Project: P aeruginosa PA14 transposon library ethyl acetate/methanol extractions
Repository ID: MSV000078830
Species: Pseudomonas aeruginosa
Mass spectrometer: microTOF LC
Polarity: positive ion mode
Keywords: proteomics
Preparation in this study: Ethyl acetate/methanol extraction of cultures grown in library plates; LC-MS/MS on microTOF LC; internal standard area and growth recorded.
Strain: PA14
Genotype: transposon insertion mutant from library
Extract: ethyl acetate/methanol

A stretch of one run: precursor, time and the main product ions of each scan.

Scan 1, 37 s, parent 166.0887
76.0354   2
77.0377   14
79.0548   8
80.0382   2
84.9575   2
91.0550   10
93.0698   6
95.0487   20
102.0434   3
103.0541   100
104.0593   7
105.0454   12
118.0688   5
119.0757   4
120.0804   94
121.0848   14

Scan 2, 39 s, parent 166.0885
77.0387   12
79.0520   3
91.0551   12
93.0702   8
95.0490   16
102.0437   3
103.0549   100
104.0591   7
105.0456   19
107.0501   3
119.0761   2
120.0816   70
121.0837   10

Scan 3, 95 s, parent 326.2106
70.0663   20
84.0797   8
98.0619   10
116.0698   15
172.0432   8
183.1524   7
184.1544   6
197.1231   10
211.1474   7
213.1238   100
214.1310   9
309.0761   9

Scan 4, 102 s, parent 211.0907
70.0663   4
126.0735   7
167.0717   5
168.0679   87
169.0714   5
175.9865   5
179.0608   4
182.0728   6
183.0929   69
184.0882   14
193.0739   7
195.0629   4
196.0655   36
197.0645   20
198.0745   4
211.0868   100

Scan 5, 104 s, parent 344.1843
70.0663   10
84.0797   10
116.0676   8
127.0774   6
128.0925   6
136.0689   7
146.0833   9
147.1097   8
152.0912   11
155.1167   8
168.1279   10
183.1145   37
191.1039   5
196.0577   13
197.0979   6
199.1081   100
200.1341   7
201.1215   10
202.1228   7
205.1060   11
210.1113   5
211.1097   9
212.1024   6
213.0875   8
216.1503   8
228.1288   8
229.1181   27
230.1163   8
231.1036   9
235.1326   9
244.1608   10
245.1353   10
260.1406   8
281.1935   6
302.1231   6
312.1653   5

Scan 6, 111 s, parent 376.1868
70.0663   9
86.0941   18
88.0352   10
102.0540   10
113.1066   8
121.0365   9
125.0696   23
126.0807   9
132.0864   12
135.0901   8
143.0639   8
153.0992   33
155.0851   10
165.0840   11
166.1011   8
171.0749   7
172.0600   8
181.0931   29
183.1146   21
200.0712   14
210.9531   8
220.1422   13
229.1541   55
230.1522   11
239.1385   100
241.1823   7
242.1136   12
261.1184   7
267.1597   9
294.1831   26
295.1769   8
312.1911   85
313.0334   10
313.1969   15
330.2012   12
358.1982   8

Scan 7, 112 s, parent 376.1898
70.0618   7
86.0963   14
124.0704   6
125.0719   20
126.0843   7
136.0816   7
153.1010   33
155.1167   10
159.0953   7
162.1001   7
165.0675   6
173.0898   8
181.0997   21
183.0748   15
200.0750   6
211.1456   9
212.0855   6
216.1222   6
227.1427   10
229.1559   64
230.0728   8
238.1723   7
239.1372   59
240.1446   19
241.1424   8
248.1710   6
266.1520   11
268.1378   11
294.1859   35
295.1981   7
298.1918   6
312.1930   100
313.1917   13
324.1711   6
341.1547   14
358.1711   8

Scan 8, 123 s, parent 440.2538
70.0690   7
86.0964   15
98.0613   12
125.0745   20
136.0839   6
159.0955   6
167.0850   13
168.0834   7
170.1175   8
173.1252   10
181.1050   6
183.1473   24
184.1071   26
195.0752   8
196.0601   33
197.0575   9
199.0627   6
204.0761   6
209.0964   9
211.1447   30
212.1013   100
213.1007   15
229.1416   13
230.1173   23
231.1049   16
258.9805   8
263.1722   7
265.0872   8
282.1353   6
307.1408   6
309.1473   11
310.1439   21
312.1432   6
326.1940   17
327.1695   17
392.2296   6

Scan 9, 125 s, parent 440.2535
70.0649   17
116.0715   12
116.1433   7
117.0518   8
125.0709   10
167.0771   18
169.1296   10
171.0759   13
181.0972   9
183.1504   39
184.1114   20
195.0797   14
196.0715   17
197.0643   18
200.1300   7
211.1474   35
212.1051   100
213.0956   24
227.1097   7
229.1557   36
230.1104   18
231.1092   6
239.1419   8
244.1631   9
264.1398   11
283.1040   6
301.1714   6
308.1488   6
309.1436   14
310.1429   8
312.1547   8
325.1830   16
327.1643   43
328.1551   10
335.1306   8
359.1882   6

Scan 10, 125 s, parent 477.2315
69.0351   5
70.0663   6
84.0447   7
86.0929   6
116.0746   5
136.0764   8
150.0577   13
151.0631   37
157.0974   24
167.0851   6
168.0682   21
176.0741   6
185.0958   7
188.0385   7
205.0698   9
214.0580   35
215.1303   9
216.1225   5
223.1218   7
227.1097   6
229.1564   100
230.1649   9
233.1322   6
244.0914   5
249.0913   28
250.1030   6
263.0688   8
310.1223   7
319.0960   5
322.1090   5
332.1965   5
358.2376   5
360.1069   7
378.1248   16
379.1329   6
396.2103   7

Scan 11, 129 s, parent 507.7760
70.0662   10
84.0446   9
98.0591   12
110.0689   20
155.0928   24
163.0753   13
169.1347   11
181.0985   12
191.0797   15
208.1108   19
212.1338   10
217.1183   100
235.1195   19
237.1153   15
245.1018   8
246.1167   8
248.1214   15
249.0966   8
266.1231   36
273.1499   9
286.1365   8
292.1251   9
299.1501   8
314.1693   47
315.1797   22
318.1608   14
322.1712   11
328.1841   25
342.1761   10
342.6750   12
345.1663   24
346.1585   12
363.1743   26
446.2154   16
474.2068   37
492.2589   9

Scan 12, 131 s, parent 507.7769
70.0650   17
110.0723   12
155.0904   11
181.0988   9
182.0925   7
191.0799   8
197.1338   6
199.1076   7
213.1226   9
217.1180   100
218.1239   7
226.1260   6
235.1210   17
237.1187   14
246.1182   7
249.0972   10
265.1159   8
266.1227   24
286.1406   13
314.1709   46
315.1758   11
318.1528   7
327.1648   13
328.1873   10
328.6884   8
337.6976   10
345.1682   29
346.1524   16
363.1801   36
364.1793   7
445.2289   7
473.2378   8
474.2094   23
475.2085   10
476.2517   7
491.2280   16

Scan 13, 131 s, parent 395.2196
86.0946   16
110.0718   62
138.0688   10
155.0920   100
156.1001   12
170.0509   10
181.1109   17
183.1510   14
190.1272   11
199.1133   10
203.0937   10
205.1136   12
217.1149   37
218.1134   11
221.1088   21
225.1351   10
227.0999   10
235.1177   14
238.1207   10
241.0832   9
249.1020   41
250.1028   10
252.1736   10
253.0955   11
260.1305   9
266.1264   73
267.1377   47
268.1339   11
276.1030   10
314.1773   13
321.1828   10
328.1477   14
332.1498   10
339.2048   18
345.1601   22
363.1801   25

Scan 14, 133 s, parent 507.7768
70.0644   17
110.0711   16
155.0926   20
181.0972   16
183.1511   9
191.0835   19
195.1106   7
199.1116   8
208.1071   13
209.0906   5
217.1197   100
218.1189   6
235.1223   13
237.1168   15
238.1275   6
246.1222   10
249.1000   6
266.1263   40
267.1270   6
286.1403   7
295.1493   9
300.1416   8
314.1710   64
315.1743   9
327.1576   5
328.1791   12
345.1691   22
346.1521   20
363.1780   39
364.1822   8
446.2144   12
448.2625   6
473.2228   9
474.2096   32
476.2496   8
491.2352   12

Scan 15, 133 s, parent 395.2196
86.1001   15
101.0675   11
110.0698   66
111.0676   10
155.0942   96
156.0908   12
163.0758   11
169.1223   10
176.0800   12
181.0980   15
183.1442   11
199.1091   20
207.1289   14
208.1025   16
209.0929   14
211.1427   18
217.1179   64
221.1082   17
225.1451   12
226.1202   11
227.1048   10
235.1206   19
238.1327   30
245.1144   12
248.1124   21
249.1017   48
250.0987   11
266.1246   100
283.1644   10
311.2209   10
314.1692   16
322.1781   10
334.1895   22
339.2027   20
345.1625   13
363.1789   21

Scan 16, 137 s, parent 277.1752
70.0650   98
72.0806   9
84.0444   62
86.0969   62
98.0601   12
115.0877   28
124.0849   8
126.0592   15
130.0499   56
137.0695   12
147.0760   29
151.1225   10
152.1463   7
153.1385   8
159.0391   7
165.1386   10
169.1356   47
170.1342   9
172.1017   10
173.0563   8
183.1492   99
184.1577   13
194.1296   17
195.1224   7
197.1307   10
198.1214   7
199.1076   10
210.1668   8
211.1455   100
212.1474   12
227.0990   20
228.1770   7
241.1623   7
244.1298   40
250.1312   8
264.2065   10

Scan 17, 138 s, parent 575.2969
115.0901   7
120.0818   27
179.1376   6
195.1164   10
199.1107   10
216.1032   8
217.1326   87
218.1362   16
226.1204   40
227.1061   12
229.1220   7
230.1186   12
234.1053   18
241.0809   7
244.1323   11
245.1257   49
246.1169   8
305.1602   8
313.1460   16
314.1317   13
323.1713   17
331.1577   67
332.1633   12
333.2892   6
341.1874   8
342.1856   7
350.2076   8
428.2115   100
429.2113   27
430.2131   10
442.2285   8
447.2603   20
470.2443   11
529.2820   8
530.2877   20
558.2580   8

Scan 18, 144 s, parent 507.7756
86.0965   19
110.0702   61
114.0577   16
167.1185   18
181.0992   41
182.1019   16
183.1441   26
191.0798   35
195.1167   23
213.1252   20
215.1399   20
217.1185   90
218.1326   16
227.1183   40
231.1346   16
237.1171   46
266.1259   60
272.1402   16
279.1563   15
286.1406   39
314.1704   100
318.1562   20
319.1532   18
319.6772   20
328.1773   16
339.6747   15
342.1922   16
345.1750   30
346.1471   39
363.1767   36
381.1873   16
386.7453   16
392.1720   23
473.2265   20
474.2201   24
491.2241   32

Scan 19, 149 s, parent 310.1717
70.0645   25
84.0807   23
85.0822   12
98.0593   10
104.0512   19
105.0531   7
107.0551   5
116.0707   4
119.0740   5
120.0818   32
121.0856   5
125.0808   4
128.0759   5
129.0999   29
130.0864   17
147.1131   63
148.1166   7
153.0972   7
154.0593   6
158.0823   5
181.1235   8
186.0973   4
200.0713   6
201.1365   4
209.1241   8
211.0828   8
217.1356   34
218.1357   9
226.1521   28
227.1438   8
233.0654   5
244.1674   100
245.1423   11
246.1348   6
255.1143   6
300.1709   9

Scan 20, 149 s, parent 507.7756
159.0874   14
179.1254   13
181.0951   15
192.1088   26
193.0980   14
208.1097   25
209.0880   14
213.1233   26
217.1181   100
223.1218   13
226.1214   15
235.1151   16
237.1262   19
246.1194   27
249.0995   20
266.1227   65
267.1230   16
272.1400   13
286.1328   15
300.1668   21
302.1678   19
314.1718   30
318.1530   25
322.1696   15
328.1863   49
328.6901   20
345.1631   46
346.1528   44
363.1816   58
375.1630   15
446.2130   16
465.2956   14
473.2243   23
474.2119   25
491.2397   22
492.2382   19

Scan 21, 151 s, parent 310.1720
70.0636   13
84.0816   7
102.0489   3
104.0553   19
115.0878   3
116.0676   8
120.0809   26
124.0737   3
129.1015   15
130.0871   13
137.0745   3
147.1135   36
148.1192   4
153.0991   8
155.1168   3
163.8088   3
164.1272   2
180.1458   3
181.1021   8
199.1436   4
203.1192   5
211.0826   3
215.1115   4
217.1344   45
218.1375   8
219.1449   3
226.1552   21
227.1399   10
242.1481   3
244.1651   100
245.1596   11
266.1584   3
273.1818   3
300.1756   7
301.1794   3
304.1986   3

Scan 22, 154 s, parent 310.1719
70.0652   25
71.0685   6
84.0795   24
95.0468   3
100.0766   4
104.0517   21
112.0718   3
115.0878   4
120.0809   33
124.0714   4
125.0752   4
129.1012   6
130.0885   21
132.0763   3
147.1118   30
148.1128   6
152.0677   3
153.1015   7
172.1078   3
175.1083   3
181.1003   3
189.1294   3
209.1280   6
217.1328   52
218.1402   9
226.1543   21
227.1371   10
244.1653   100
245.1627   23
254.1549   3
262.1596   4
263.1410   3
270.1771   3
272.1398   3
300.1723   20
301.1719   5

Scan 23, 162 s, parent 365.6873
70.0648   13
84.0769   18
104.0557   10
120.0803   22
120.9871   7
130.0890   18
132.0468   8
139.0515   6
147.1158   15
150.0463   8
162.0999   7
167.0796   70
168.0864   24
169.1349   7
176.1132   6
179.1545   7
185.0635   14
197.0798   9
207.1007   8
209.1421   8
210.1388   7
212.1115   7
215.0843   6
217.1360   55
219.1404   7
226.1537   17
244.1634   100
245.1593   8
257.1277   9
258.1395   7
263.1509   8
296.1807   8
324.1707   7
338.1823   7
349.1355   7
351.1035   6

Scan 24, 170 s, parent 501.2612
70.0662   35
72.0811   8
130.0621   8
155.0814   21
168.0039   10
169.1376   8
183.0885   15
184.0744   39
198.0564   11
202.1227   9
211.0984   11
212.0652   8
213.0839   14
217.1274   16
220.1229   8
227.1342   9
229.0986   67
230.1151   100
233.1328   14
239.1273   10
240.1673   8
247.0475   9
247.1277   9
252.1328   21
261.1259   33
273.0972   12
273.8773   8
283.1421   12
296.1260   9
311.1412   9
337.2196   20
354.1678   9
378.1683   10
392.7369   10
400.1838   10
403.2499   9

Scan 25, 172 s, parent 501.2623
70.0646   13
120.0858   10
121.0854   7
127.0865   7
136.0731   13
147.0400   5
155.0836   20
183.1515   31
184.0851   6
184.1490   8
204.1405   9
211.1380   7
213.0865   31
214.0935   6
217.1297   16
224.1335   6
229.1034   9
230.1150   100
231.1158   21
233.1280   12
240.1702   12
245.1278   9
246.1334   6
252.1369   13
255.2190   5
261.1210   22
269.1604   8
301.1970   12
302.1669   7
318.1490   10
329.1844   9
337.2260   36
365.2224   8
366.2242   6
390.1806   11
399.2027   6

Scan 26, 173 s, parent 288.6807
70.0625   19
71.0728   6
110.0699   100
111.0779   8
119.0599   5
136.0837   7
145.0450   8
146.0370   9
150.1194   9
155.0928   7
178.1342   26
179.1375   6
185.0810   6
186.0535   8
191.0774   8
206.1235   13
211.1473   5
223.1553   53
224.1604   8
234.1171   5
251.1442   28
252.1531   7
254.1611   8

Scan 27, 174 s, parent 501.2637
70.0656   23
120.0816   9
127.0840   12
133.0597   13
136.0768   14
155.0833   39
156.0805   6
172.1089   6
183.1510   27
204.1412   12
211.1368   6
213.0834   20
214.0910   9
217.1298   20
218.1322   5
224.1407   5
230.1152   100
231.1166   20
232.1320   6
233.1294   21
234.1335   7
240.1718   8
245.1270   17
252.1355   24
261.1236   26
284.1299   6
301.1907   17
302.1550   7
318.1507   5
329.1904   7
337.2256   23
362.1985   6
365.2117   10
387.1987   6
390.1832   6
408.1904   9

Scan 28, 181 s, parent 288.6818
70.0663   14
83.0601   7
84.0622   5
86.1022   3
95.0565   5
110.0717   100
111.0754   3
116.0673   13
123.1139   10
135.0818   5
139.0742   4
144.0719   4
149.1111   3
150.0856   4
155.0894   4
156.0788   4
158.0359   5
161.1123   3
162.0677   4
166.0600   4
172.0759   8
174.0516   4
178.1342   51
179.1418   3
181.1052   12
181.1652   4
184.1631   4
191.1393   4
205.1335   3
206.1275   10
207.1285   3
223.1560   37
251.1498   11
252.1499   5
276.1184   3
286.1808   4

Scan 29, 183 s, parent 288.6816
70.0636   17
83.0570   5
86.0889   5
93.0441   5
95.0840   5
101.0288   4
110.0721   100
116.0713   14
120.0776   5
121.0363   4
150.1324   5
155.0959   7
158.0598   5
159.0637   6
160.0776   6
163.0917   5
164.0862   7
166.0517   6
172.0766   4
175.0661   5
178.1340   69
179.1364   6
181.1115   8
183.0661   4
186.0448   6
189.1002   6
191.1303   4
206.1300   10
221.1076   5
223.1566   56
224.1525   16
229.1794   5
251.1486   11
252.1512   8
261.7881   7
285.1191   5

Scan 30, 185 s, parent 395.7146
70.0644   23
86.0963   10
120.0813   40
132.1010   10
136.0750   55
155.0809   27
173.0898   21
199.1255   14
209.0686   9
216.1091   9
217.1348   100
218.1392   20
224.1415   8
229.1597   35
230.1357   7
233.1325   35
243.0665   9
244.0912   9
245.1254   34
246.1349   31
252.1330   10
256.1569   8
261.1241   23
273.1185   8
285.1192   8
302.1565   29
303.1544   8
319.1412   13
319.6539   9
321.1828   9
341.1313   12
346.1411   10
348.1838   9
382.2701   8
387.2062   10
393.2019   10

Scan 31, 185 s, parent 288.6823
70.0678   13
81.0280   5
82.0640   7
83.0601   6
86.0998   5
93.0441   6
95.0604   6
96.0811   5
107.0616   5
110.0722   100
111.0731   11
116.0707   16
123.1138   4
134.0614   6
149.1111   5
155.0136   5
159.0579   6
165.1413   5
178.1331   56
181.1031   7
186.0821   4
196.1327   6
198.0835   6
206.1241   17
207.1285   4
214.0750   6
219.0463   5
223.1566   77
224.1516   13
233.1333   6
240.1043   4
245.1679   6
246.0769   5
251.1508   18
286.1731   11
287.1786   6

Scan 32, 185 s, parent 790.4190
120.0811   6
127.0918   3
136.0813   3
155.0836   9
217.1328   7
218.1387   2
229.1543   48
230.1593   15
233.1297   15
234.1288   3
245.1335   10
252.1381   4
261.1238   21
270.1476   2
286.1781   16
287.1817   2
302.1565   3
337.2155   3
338.2413   3
362.1937   2
363.1680   2
366.2164   2
383.2281   100
384.2293   13
390.1821   5
399.1989   3
408.1902   10
409.1920   5
425.6584   2
505.2525   4
525.1401   2
530.3010   11
531.3000   4
534.2837   2
627.3453   4
790.4170   23

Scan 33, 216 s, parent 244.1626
120.0843   12
130.0637   29
146.0599   13
147.0673   14
154.0624   9
156.0785   23
157.0834   12
158.0596   21
159.0702   100
160.0710   39
167.0830   13
168.0806   12
172.0743   76
173.0727   19
174.0589   11
175.0628   30
184.0744   37
185.0872   31
186.0785   11
199.0621   9
211.0914   12
213.1057   11
242.1528   14

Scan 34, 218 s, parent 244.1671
103.0503   7
130.0591   5
146.0598   8
154.0703   8
158.0595   7
159.0665   50
160.0721   10
168.1606   7
169.0793   6
170.0671   5
172.0788   23
174.0551   13
175.0657   9
183.0706   6
184.0742   15
186.0554   19
196.0876   9
242.1543   12
244.1668   100

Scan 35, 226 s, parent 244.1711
106.0415   2
120.0424   3
129.0607   2
130.0619   2
146.0630   3
156.0784   3
158.0515   2
159.0676   50
160.0792   4
161.0729   3
168.0780   2
169.0876   3
170.0920   2
172.0733   19
173.0845   7
175.0641   7
184.0729   17
185.0856   5
186.0856   7
187.0892   2
188.0669   5
189.0735   3
190.0300   3
196.0965   3
198.0920   3
214.1304   2
242.1515   7
244.1700   100

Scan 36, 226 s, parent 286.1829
81.0679   25
95.0590   23
103.9321   16
109.1089   23
120.0843   15
127.0987   17
144.0447   16
147.0656   22
158.0595   16
159.0681   84
170.0587   16
172.0762   47
175.0600   63
176.0707   20
177.0701   15
183.0743   31
184.0752   100
186.0866   16
187.0630   17
188.0707   22
196.0772   23
198.0939   55
199.0955   37
201.0726   16
204.1027   19
212.1112   18
225.1440   16
240.1369   20
241.1419   31
250.9799   16
252.9427   19
254.1607   24
268.1724   19
269.2039   19
270.1803   52
284.1826   18

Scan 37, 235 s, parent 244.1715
98.0590   3
121.0642   3
130.0620   2
146.0585   3
146.1216   4
156.0865   2
158.0596   2
159.0680   39
160.0755   9
161.0628   3
169.0795   2
172.0745   21
173.0761   7
174.0543   3
175.0635   12
175.1333   2
184.0758   13
185.0814   12
186.0675   6
188.0620   6
189.0736   3
198.0832   2
213.0780   2
214.0747   2
242.1545   10
244.1704   100

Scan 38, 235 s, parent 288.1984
116.0537   8
133.0447   10
144.0410   7
152.0281   10
155.0689   8
156.0809   17
157.0835   7
158.0544   7
159.0689   43
161.0790   7
162.0528   16
172.0741   18
174.0590   15
175.0608   29
178.1406   7
183.0704   7
184.0769   64
185.0880   11
186.0858   23
188.0706   11
191.0948   7
196.0763   12
198.0915   30
199.0996   19
201.1089   7
202.0924   27
212.1085   9
216.1032   8
232.1316   7
240.1237   7
269.1659   7
270.1838   67
271.1938   14
272.1894   10
286.1799   66
288.1976   100

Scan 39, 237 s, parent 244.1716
92.0506   2
120.0425   2
128.0418   1
130.0693   1
131.0671   2
141.0730   2
146.0647   2
147.0708   1
158.0596   1
159.0681   27
160.0748   5
161.0759   2
162.0512   2
163.0589   1
168.0753   1
172.0761   10
173.0835   1
174.0618   1
175.0648   4
176.0539   1
184.0769   18
185.0833   23
186.0810   6
195.0626   1
198.0921   1
199.0892   2
201.1028   2
202.0863   1
212.0650   2
214.0840   2
227.1283   2
242.1559   29
244.1705   100

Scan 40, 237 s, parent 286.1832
81.0737   5
93.0624   5
130.0620   8
132.0394   7
144.0410   9
146.0574   33
147.0728   11
156.0865   6
158.0560   11
159.0679   49
160.0731   13
162.0554   10
167.9955   5
171.0695   6
172.0722   7
174.0973   7
175.0650   43
176.0694   8
178.9283   6
183.0684   19
184.0738   48
185.0792   24
186.0664   11
187.0544   5
188.0690   19
189.0736   5
198.0870   41
199.1061   9
200.0992   9
212.1021   8
222.0086   6
224.0975   6
240.1335   5
269.1717   6
270.1846   23
286.1799   100
